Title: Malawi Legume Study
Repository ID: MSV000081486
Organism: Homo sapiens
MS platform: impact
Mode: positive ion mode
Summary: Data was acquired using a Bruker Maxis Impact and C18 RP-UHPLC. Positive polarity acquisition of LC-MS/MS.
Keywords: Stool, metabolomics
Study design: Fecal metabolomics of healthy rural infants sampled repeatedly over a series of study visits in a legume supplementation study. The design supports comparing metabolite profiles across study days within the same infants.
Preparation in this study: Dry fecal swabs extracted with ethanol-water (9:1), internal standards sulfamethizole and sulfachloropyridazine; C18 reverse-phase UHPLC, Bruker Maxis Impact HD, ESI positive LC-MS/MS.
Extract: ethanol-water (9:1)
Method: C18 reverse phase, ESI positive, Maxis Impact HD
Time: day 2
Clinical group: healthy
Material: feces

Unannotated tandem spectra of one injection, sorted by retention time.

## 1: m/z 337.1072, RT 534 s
86.063: 37; 90.977: 49; 134.982: 58; 169.031: 79; 169.984: 37; 190.973: 46; 200.956: 49; 214.093: 60; 217.089: 53; 231.193: 58; 252.874: 49; 254.261: 100; 268.962: 53; 313.966: 49; 335.191: 51

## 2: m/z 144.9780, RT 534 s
121.966: 100; 123.964: 11; 131.959: 12

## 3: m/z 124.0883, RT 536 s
82.939: 1; 83.060: 1; 84.048: 1; 102.954: 1; 124.086: 100

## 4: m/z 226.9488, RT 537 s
90.978: 100; 108.988: 8; 117.977: 11; 118.968: 7; 126.054: 6; 142.985: 6; 158.964: 48; 161.969: 6; 163.953: 7; 173.098: 6; 181.976: 14; 182.899: 6; 185.986: 5; 187.980: 9; 188.089: 6; 202.981: 8

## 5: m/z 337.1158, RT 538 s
80.938: 73; 113.045: 49; 129.108: 73; 152.005: 70; 163.149: 91; 184.884: 58; 196.984: 52; 198.040: 79; 202.018: 61; 204.917: 55; 237.114: 64; 242.135: 82; 248.860: 55; 249.060: 58; 328.120: 100

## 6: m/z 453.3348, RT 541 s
80.939: 20; 82.947: 19; 138.126: 25; 184.880: 44; 187.032: 67; 205.045: 27; 216.919: 66; 239.142: 22; 241.039: 21; 260.944: 29; 284.813: 100; 367.042: 40; 426.797: 21; 436.402: 39; 440.069: 20; 444.805: 24; 450.477: 22; 451.236: 24

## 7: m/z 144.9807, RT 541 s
121.966: 100; 123.964: 4; 131.962: 10; 144.982: 30

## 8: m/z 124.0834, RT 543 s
83.063: 1; 84.050: 1; 84.062: 1; 124.086: 100

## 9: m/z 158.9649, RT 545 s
90.953: 5; 90.978: 100; 108.988: 11; 135.979: 6

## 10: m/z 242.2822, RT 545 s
79.052: 6; 85.104: 12; 146.014: 9; 158.053: 5; 184.088: 6; 184.876: 4; 184.951: 5; 226.111: 7; 230.007: 4; 242.281: 100

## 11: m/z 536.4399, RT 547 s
123.116: 16; 133.104: 17; 157.096: 10; 159.121: 9; 162.997: 10; 173.134: 13; 177.168: 18; 185.136: 10; 198.140: 14; 199.144: 9; 202.901: 10; 264.267: 11; 282.276: 18; 371.158: 12; 444.366: 11; 445.369: 28; 533.401: 13; 536.441: 100

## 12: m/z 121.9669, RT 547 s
120.965: 11; 121.082: 22; 121.965: 100; 122.071: 10

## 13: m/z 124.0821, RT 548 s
83.047: 55; 93.072: 100; 115.965: 92; 116.974: 89

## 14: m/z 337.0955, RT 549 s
109.104: 60; 135.078: 49; 168.037: 66; 169.035: 100; 184.878: 49; 200.952: 38; 202.994: 60; 242.850: 47; 305.250: 64; 317.139: 47; 335.092: 40; 335.181: 34; 335.218: 45

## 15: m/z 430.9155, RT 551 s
85.103: 11; 90.977: 30; 91.985: 8; 107.969: 10; 129.977: 8; 139.076: 11; 158.967: 27; 184.887: 8; 226.951: 100; 248.902: 9; 275.155: 9; 284.806: 14; 381.192: 8; 409.835: 9; 428.333: 8; 429.287: 18; 429.323: 23; 429.369: 25

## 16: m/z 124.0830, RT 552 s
81.880: 1; 83.062: 3; 107.039: 1; 115.965: 2; 116.972: 1; 124.087: 100

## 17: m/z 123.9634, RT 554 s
83.060: 27; 116.973: 21; 121.964: 18; 123.964: 100

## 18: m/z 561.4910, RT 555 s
90.981: 12; 158.962: 24; 161.983: 5; 184.887: 7; 200.950: 6; 226.946: 24; 228.019: 5; 270.965: 5; 282.270: 7; 310.307: 9; 326.880: 7; 492.996: 5; 558.493: 10; 559.228: 4; 559.378: 32; 559.520: 55; 559.864: 11; 561.484: 100

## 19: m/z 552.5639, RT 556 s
190.898: 4; 216.920: 4; 218.921: 3; 268.300: 9; 284.291: 3; 284.828: 4; 298.341: 11; 469.216: 3; 534.558: 3; 550.632: 100; 552.566: 9

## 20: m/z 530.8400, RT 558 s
90.978: 38; 91.987: 8; 129.064: 9; 135.007: 17; 158.963: 24; 190.021: 8; 190.897: 13; 192.906: 20; 193.096: 10; 197.028: 12; 226.949: 100; 237.153: 15; 256.919: 9; 290.844: 10; 314.896: 10; 316.987: 11; 362.920: 9; 530.837: 10

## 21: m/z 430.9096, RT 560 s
90.979: 25; 158.963: 41; 184.887: 17; 205.048: 9; 224.959: 7; 226.947: 100; 244.140: 6; 261.071: 6; 295.892: 9; 296.895: 12; 305.258: 8; 350.829: 7; 362.908: 6; 363.964: 6; 428.284: 6; 429.250: 14; 429.308: 17; 429.369: 13

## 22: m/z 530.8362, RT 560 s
90.978: 36; 134.988: 6; 158.964: 34; 163.913: 7; 184.097: 6; 184.886: 7; 185.128: 7; 191.896: 6; 208.912: 7; 226.949: 100; 235.149: 6; 235.914: 6; 258.998: 8; 294.934: 6; 298.966: 9; 362.985: 6; 394.887: 12; 530.834: 17

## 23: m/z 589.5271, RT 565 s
184.884: 7; 216.925: 13; 226.949: 13; 249.932: 9; 282.818: 8; 284.802: 13; 302.822: 8; 311.296: 22; 317.198: 6; 352.955: 9; 420.762: 7; 421.235: 14; 453.181: 8; 453.874: 6; 571.531: 6; 587.414: 9; 587.496: 69; 587.549: 100

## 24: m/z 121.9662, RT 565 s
120.992: 20; 121.054: 17; 121.935: 19; 121.967: 100; 122.071: 13; 122.098: 30

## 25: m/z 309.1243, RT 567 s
90.979: 100; 140.069: 29; 140.906: 39; 142.944: 26; 163.869: 36; 170.091: 25; 170.968: 26; 184.889: 24; 242.847: 43; 266.153: 34; 268.298: 41

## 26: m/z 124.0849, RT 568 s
83.063: 3; 84.058: 1; 94.064: 1; 101.950: 1; 106.066: 1; 107.062: 1; 124.087: 100

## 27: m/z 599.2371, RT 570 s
87.046: 27; 146.908: 26; 162.909: 18; 226.951: 56; 228.965: 37; 230.894: 31; 232.910: 100; 294.321: 22; 390.286: 26; 429.123: 19; 432.191: 27; 433.006: 39; 531.251: 19; 549.254: 65; 579.615: 23; 596.387: 20; 597.408: 33; 599.245: 77

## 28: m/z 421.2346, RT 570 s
90.961: 51; 90.975: 67; 140.035: 51; 146.981: 95; 184.887: 64; 203.053: 69; 216.913: 51; 217.039: 69; 222.054: 54; 226.953: 95; 241.177: 51; 255.116: 67; 305.221: 64; 321.144: 51; 362.236: 69; 362.340: 54; 401.205: 87; 419.270: 100

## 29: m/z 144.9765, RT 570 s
121.965: 100; 122.970: 3; 123.962: 3; 131.961: 10

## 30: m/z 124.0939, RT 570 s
83.061: 93; 84.050: 100

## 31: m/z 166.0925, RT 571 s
83.065: 9; 120.048: 5; 123.092: 5; 124.087: 49; 125.071: 7; 126.087: 5; 147.080: 4; 166.096: 100

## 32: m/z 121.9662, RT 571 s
80.943: 5; 121.966: 100

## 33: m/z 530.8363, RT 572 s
90.978: 11; 158.961: 27; 190.928: 5; 226.950: 100; 228.956: 4; 241.040: 4; 256.959: 6; 280.874: 4; 294.950: 5; 295.891: 4; 307.776: 4; 363.001: 6; 363.928: 5; 394.887: 4; 437.054: 5; 456.963: 5; 465.032: 5; 529.288: 5

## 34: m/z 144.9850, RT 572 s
121.966: 100; 131.961: 10; 144.982: 26

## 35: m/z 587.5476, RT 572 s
80.952: 14; 184.885: 11; 185.148: 6; 190.893: 10; 226.949: 18; 264.263: 10; 284.986: 8; 301.149: 10; 311.298: 8; 402.978: 6; 419.003: 7; 420.878: 16; 552.524: 7; 584.065: 8; 584.402: 10; 584.719: 14; 585.380: 7; 587.552: 100

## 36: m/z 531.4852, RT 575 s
90.977: 15; 147.119: 3; 158.963: 12; 226.950: 71; 284.816: 2; 294.940: 5; 362.918: 4; 529.414: 4; 529.460: 3; 531.485: 100

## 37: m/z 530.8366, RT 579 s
80.952: 9; 90.958: 8; 90.978: 39; 156.990: 10; 158.964: 64; 190.873: 10; 226.916: 16; 226.948: 100; 227.955: 7; 240.974: 9; 294.935: 13; 321.898: 7; 362.932: 20; 363.932: 8; 395.272: 8; 397.057: 9; 482.935: 7; 529.111: 8

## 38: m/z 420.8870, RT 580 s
80.948: 38; 90.980: 94; 146.984: 31; 158.957: 29; 190.903: 13; 196.970: 12; 216.920: 52; 218.924: 17; 226.951: 100; 235.046: 12; 284.816: 25; 286.987: 22; 290.276: 15; 351.172: 13; 354.977: 24; 355.139: 13; 419.163: 18; 419.276: 13

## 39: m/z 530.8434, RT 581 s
90.978: 22; 132.973: 5; 158.963: 49; 191.020: 8; 212.032: 5; 226.918: 5; 226.950: 100; 227.950: 19; 258.929: 6; 268.926: 4; 295.091: 4; 329.031: 5; 362.922: 5; 382.987: 5; 387.771: 5; 392.026: 5; 460.910: 5; 486.974: 5

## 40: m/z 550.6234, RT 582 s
134.111: 3; 216.926: 3; 226.948: 5; 243.937: 3; 252.258: 3; 276.939: 3; 290.974: 4; 296.340: 4; 298.347: 10; 319.001: 3; 345.239: 3; 395.036: 3; 413.218: 4; 429.734: 3; 515.276: 3; 548.381: 4; 548.509: 3; 550.628: 100

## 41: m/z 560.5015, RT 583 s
82.950: 21; 90.979: 100; 119.096: 18; 158.962: 86; 164.969: 16; 177.166: 18; 178.092: 21; 189.014: 25; 226.949: 88; 238.113: 16; 258.955: 16; 310.310: 17; 326.882: 30; 327.877: 17; 381.150: 16; 388.095: 17; 426.795: 16; 514.911: 18

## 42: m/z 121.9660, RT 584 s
79.058: 5; 121.967: 100

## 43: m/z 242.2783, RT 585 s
90.896: 42; 107.963: 100; 108.965: 40; 131.041: 32; 183.113: 35; 186.115: 37; 202.162: 37; 229.090: 45

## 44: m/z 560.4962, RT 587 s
90.979: 7; 99.079: 2; 158.960: 10; 200.949: 3; 218.919: 4; 226.901: 3; 226.948: 25; 243.951: 2; 264.263: 5; 266.276: 2; 298.023: 2; 299.304: 2; 326.881: 3; 355.157: 2; 364.791: 2; 422.966: 2; 546.527: 4; 560.502: 100

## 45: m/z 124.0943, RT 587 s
83.064: 100

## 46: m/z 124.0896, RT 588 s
77.041: 2; 124.087: 100

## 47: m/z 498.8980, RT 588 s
90.963: 7; 90.980: 17; 126.065: 6; 158.963: 55; 226.949: 100; 265.112: 6; 294.935: 19; 362.919: 30; 363.933: 8; 440.182: 7; 443.152: 6; 453.274: 12; 456.333: 10; 460.063: 8; 496.278: 9; 496.333: 8; 497.311: 15; 497.385: 8

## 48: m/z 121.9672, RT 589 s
121.966: 100; 122.073: 7; 122.092: 16

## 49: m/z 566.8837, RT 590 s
158.961: 49; 226.949: 100; 229.003: 9; 252.266: 8; 264.260: 19; 280.269: 8; 282.281: 33; 327.886: 7; 362.853: 8; 362.931: 47; 430.911: 20; 442.957: 7; 503.033: 8; 546.473: 10; 546.523: 8; 547.530: 16; 563.377: 10; 564.635: 10

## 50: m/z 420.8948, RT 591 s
82.949: 48; 97.102: 20; 101.074: 17; 146.978: 23; 158.959: 35; 216.921: 100; 218.916: 20; 226.749: 17; 226.949: 93; 227.950: 30; 252.966: 22; 270.981: 22; 304.972: 27; 354.824: 16; 359.792: 18; 373.960: 21; 382.032: 17; 419.274: 19

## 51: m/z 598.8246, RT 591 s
90.978: 8; 158.959: 20; 179.067: 5; 184.886: 4; 226.948: 100; 226.982: 5; 227.952: 9; 236.050: 5; 268.991: 4; 294.932: 11; 340.890: 6; 362.924: 21; 416.832: 5; 430.912: 8; 448.018: 6; 488.795: 7; 495.122: 4; 596.585: 11

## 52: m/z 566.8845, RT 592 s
90.976: 18; 158.962: 28; 184.889: 10; 200.950: 12; 226.847: 11; 226.950: 100; 227.948: 13; 228.950: 14; 264.263: 30; 282.278: 25; 294.938: 29; 300.283: 32; 312.307: 9; 362.920: 75; 412.095: 10; 430.904: 39; 546.541: 25; 564.534: 10

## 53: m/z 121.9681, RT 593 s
121.965: 100; 122.069: 4; 122.095: 10

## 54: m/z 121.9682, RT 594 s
98.953: 7; 121.966: 100

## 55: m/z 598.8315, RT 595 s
90.979: 15; 158.963: 31; 181.954: 6; 200.950: 11; 213.971: 7; 226.920: 8; 226.950: 100; 235.963: 7; 236.242: 6; 237.064: 7; 294.943: 10; 317.879: 6; 339.293: 7; 352.796: 8; 362.923: 49; 461.072: 6; 495.303: 8; 537.265: 6

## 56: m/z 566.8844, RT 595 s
158.964: 71; 171.022: 11; 176.958: 9; 226.951: 100; 226.991: 8; 250.932: 9; 265.015: 9; 282.267: 14; 283.288: 12; 294.932: 24; 299.305: 11; 310.306: 19; 312.328: 13; 362.927: 48; 372.234: 8; 425.184: 8; 430.913: 27; 564.647: 11

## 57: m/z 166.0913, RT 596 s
82.069: 6; 95.062: 5; 107.059: 6; 119.977: 7; 123.953: 9; 124.086: 100; 125.052: 7; 125.070: 7; 125.092: 14; 149.073: 7; 152.014: 8

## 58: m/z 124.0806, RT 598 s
83.061: 100; 84.044: 39

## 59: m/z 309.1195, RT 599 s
90.951: 100; 131.009: 78; 173.985: 56; 174.996: 53; 175.047: 64; 268.307: 81

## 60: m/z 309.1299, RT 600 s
80.949: 6; 83.082: 9; 90.979: 5; 125.023: 7; 141.077: 5; 158.961: 5; 172.978: 8; 175.025: 8; 207.132: 6; 226.945: 6; 242.819: 5; 307.088: 6; 307.185: 8; 309.129: 100

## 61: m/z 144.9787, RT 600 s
121.966: 100; 131.961: 15; 144.981: 15

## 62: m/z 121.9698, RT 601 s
82.054: 8; 103.959: 6; 106.067: 9; 121.967: 100

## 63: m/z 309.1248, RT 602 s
90.976: 14; 156.012: 6; 158.967: 6; 184.108: 5; 197.066: 6; 229.017: 10; 237.183: 5; 240.968: 8; 267.126: 7; 268.299: 6; 307.101: 7; 307.177: 13; 309.129: 100

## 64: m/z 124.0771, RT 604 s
83.062: 100

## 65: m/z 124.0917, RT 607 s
83.060: 100

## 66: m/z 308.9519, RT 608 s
90.977: 100; 107.973: 45; 163.053: 39; 172.975: 92; 174.915: 69; 175.055: 65; 185.037: 39; 213.974: 47; 241.036: 33; 306.982: 49; 307.086: 47; 307.117: 35; 307.159: 59; 307.189: 41

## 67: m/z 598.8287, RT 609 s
90.980: 29; 110.097: 7; 129.987: 6; 158.966: 18; 159.966: 6; 195.969: 6; 226.950: 100; 294.941: 15; 362.923: 44; 363.928: 8; 430.918: 13; 463.402: 6; 574.047: 9; 580.982: 6; 596.443: 10; 596.586: 9; 596.881: 6; 597.152: 6

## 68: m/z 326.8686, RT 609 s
90.977: 100; 91.980: 5; 120.987: 6; 122.981: 4; 158.962: 48; 190.902: 8; 213.010: 6; 214.112: 4; 215.099: 4; 237.116: 4; 256.996: 3; 261.106: 3; 261.889: 3; 263.863: 5; 325.241: 3

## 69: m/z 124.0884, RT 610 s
83.061: 2; 100.938: 1; 116.970: 1; 124.086: 100

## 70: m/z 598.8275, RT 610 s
90.980: 21; 132.985: 7; 158.963: 22; 173.187: 8; 190.971: 7; 195.969: 12; 221.178: 9; 226.950: 100; 244.054: 8; 265.034: 9; 294.936: 11; 302.298: 7; 354.894: 8; 362.923: 41; 382.996: 9; 430.909: 28; 460.874: 8; 531.969: 10

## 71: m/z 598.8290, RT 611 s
90.979: 18; 133.101: 5; 158.963: 25; 195.044: 5; 195.975: 9; 200.952: 8; 216.931: 6; 226.949: 100; 227.952: 7; 248.012: 6; 294.937: 26; 327.886: 6; 362.926: 19; 362.991: 5; 431.905: 8; 454.324: 5; 472.358: 5; 532.993: 5

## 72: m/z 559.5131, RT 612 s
89.061: 6; 90.979: 21; 158.964: 23; 216.922: 18; 218.934: 7; 226.948: 73; 258.937: 6; 258.956: 7; 286.991: 7; 300.966: 6; 345.126: 6; 358.952: 8; 390.941: 6; 420.879: 11; 446.864: 6; 557.391: 10; 557.500: 18; 559.513: 100

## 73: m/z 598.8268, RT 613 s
145.094: 6; 158.964: 39; 175.029: 4; 200.948: 10; 216.917: 6; 226.947: 100; 294.935: 5; 326.903: 4; 336.930: 4; 352.352: 6; 362.923: 31; 416.923: 4; 430.910: 12; 463.115: 4; 528.889: 5; 535.049: 5; 595.282: 4; 596.892: 8

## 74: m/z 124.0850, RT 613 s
82.061: 1; 83.064: 1; 107.057: 1; 124.087: 100
